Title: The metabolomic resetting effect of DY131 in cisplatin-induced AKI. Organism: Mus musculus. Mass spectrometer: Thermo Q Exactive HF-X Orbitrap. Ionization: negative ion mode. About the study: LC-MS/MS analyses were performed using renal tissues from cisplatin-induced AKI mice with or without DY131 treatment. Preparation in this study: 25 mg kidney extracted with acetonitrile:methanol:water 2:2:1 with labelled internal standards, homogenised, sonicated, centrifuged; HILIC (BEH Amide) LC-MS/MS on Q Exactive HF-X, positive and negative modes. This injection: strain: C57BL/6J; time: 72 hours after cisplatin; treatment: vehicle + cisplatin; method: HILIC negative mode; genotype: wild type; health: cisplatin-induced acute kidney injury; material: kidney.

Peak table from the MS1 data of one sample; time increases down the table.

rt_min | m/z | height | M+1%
5.29 | 81.952 | 1.3e5 | -
5.29 | 999.109 | 1.1e5 | -
5.29 | 346.990 | 9.7e4 | -
5.31 | 206.010 | 9.1e4 | -
5.31 | 188.055 | 7.7e4 | -
5.31 | 173.081 | 6.4e4 | -
5.32 | 279.233 | 1.5e5 | -
5.32 | 411.984 | 1.5e5 | -
5.32 | 75.007 | 1.2e5 | -
5.32 | 286.977 | 6.4e4 | -
5.34 | 271.004 | 2.2e5 | -
5.34 | 359.050 | 5.5e4 | -
5.35 | 116.933 | 1.5e5 | -
5.35 | 427.126 | 3.6e4 | -
5.37 | 260.023 | 2.4e5 | -
5.37 | 366.108 | 1.4e5 | -
5.37 | 182.031 | 1.1e5 | -
5.37 | 122.975 | 7.6e4 | -
5.37 | 191.019 | 6.7e4 | -
5.37 | 102.055 | 6.3e4 | -
5.37 | 100.003 | 4.8e4 | -
5.37 | 163.024 | 4.7e4 | -
5.37 | 233.154 | 3.0e4 | -
5.37 | 160.910 | 2.3e4 | -
5.38 | 143.034 | 2.1e5 | -
5.38 | 85.028 | 1.6e5 | -
5.38 | 192.033 | 1.1e5 | -
5.38 | 286.024 | 1.1e5 | -
5.38 | 110.024 | 7.3e4 | -
5.38 | 189.087 | 5.9e4 | -
5.38 | 202.025 | 4.5e4 | -
5.40 | 296.134 | 2.0e5 | -
5.40 | 149.044 | 1.5e5 | -
5.40 | 71.013 | 9.9e4 | -
5.40 | 198.074 | 4.9e4 | -
5.40 | 95.951 | 4.4e4 | -
5.40 | 340.124 | 3.9e4 | -
5.41 | 204.087 | 1.9e5 | -
5.41 | 105.018 | 1.7e5 | -
5.41 | 131.034 | 1.2e5 | -
5.41 | 174.076 | 7.4e4 | -
5.41 | 95.024 | 7.1e4 | -
5.41 | 323.097 | 4.8e4 | -
5.41 | 104.042 | 3.8e4 | -
5.41 | 82.953 | 3.0e4 | -
5.43 | 261.028 | 1.1e5 | -
5.43 | 196.001 | 7.0e4 | -
5.43 | 208.984 | 6.8e4 | -
5.43 | 302.072 | 5.7e4 | -
5.43 | 341.083 | 5.0e4 | -
5.43 | 109.039 | 4.4e4 | -
5.43 | 170.045 | 2.6e4 | -
5.44 | 218.006 | 7.9e4 | -
5.44 | 177.039 | 7.3e4 | -
5.44 | 133.013 | 5.2e4 | -
5.44 | 159.029 | 4.2e4 | -
5.44 | 276.072 | 3.9e4 | -
5.44 | 158.909 | 3.7e4 | -
5.44 | 206.154 | 3.1e4 | -
5.44 | 92.024 | 2.6e4 | -
5.46 | 123.901 | 2.1e5 | -
5.46 | 309.170 | 3.9e4 | -
5.46 | 241.217 | 1.8e4 | -
5.48 | 174.991 | 8.1e4 | -
5.48 | 132.029 | 7.0e4 | -
5.48 | 253.217 | 3.0e4 | -
5.48 | 154.036 | 1.8e4 | -
5.49 | 146.965 | 1.8e5 | -
5.49 | 199.968 | 7.3e4 | -
5.49 | 315.081 | 6.6e4 | -
5.49 | 254.014 | 3.7e4 | -
5.49 | 220.007 | 1.6e4 | -
5.51 | 150.041 | 1.5e5 | -
5.51 | 96.968 | 5.4e4 | -
5.52 | 287.052 | 1.0e5 | -
5.52 | 143.070 | 5.7e4 | -
5.52 | 167.012 | 4.6e4 | -
5.52 | 238.083 | 2.9e4 | -
5.52 | 207.063 | 2.7e4 | -
5.52 | 250.144 | 1.7e4 | -
5.54 | 337.044 | 1.8e5 | -
5.54 | 227.103 | 8.5e4 | -
5.55 | 229.082 | 1.4e5 | -
5.55 | 139.050 | 1.1e5 | -
5.55 | 283.068 | 7.5e4 | -
5.57 | 214.048 | 1.1e5 | -
5.58 | 231.097 | 1.1e5 | -
5.58 | 204.936 | 9.5e4 | -
5.58 | 127.014 | 8.1e4 | -
5.60 | 143.969 | 1.8e5 | -
5.60 | 139.974 | 5.4e4 | -
5.60 | 314.980 | 4.7e4 | -
5.61 | 882.763 | 1.8e5 | -
5.61 | 786.786 | 1.7e5 | -
5.61 | 980.740 | 1.4e5 | -
5.61 | 604.865 | 1.4e5 | -
5.61 | 312.932 | 1.0e5 | -
5.61 | 884.762 | 1.0e5 | -
5.61 | 982.741 | 9.7e4 | -
5.63 | 688.808 | 2.0e5 | -
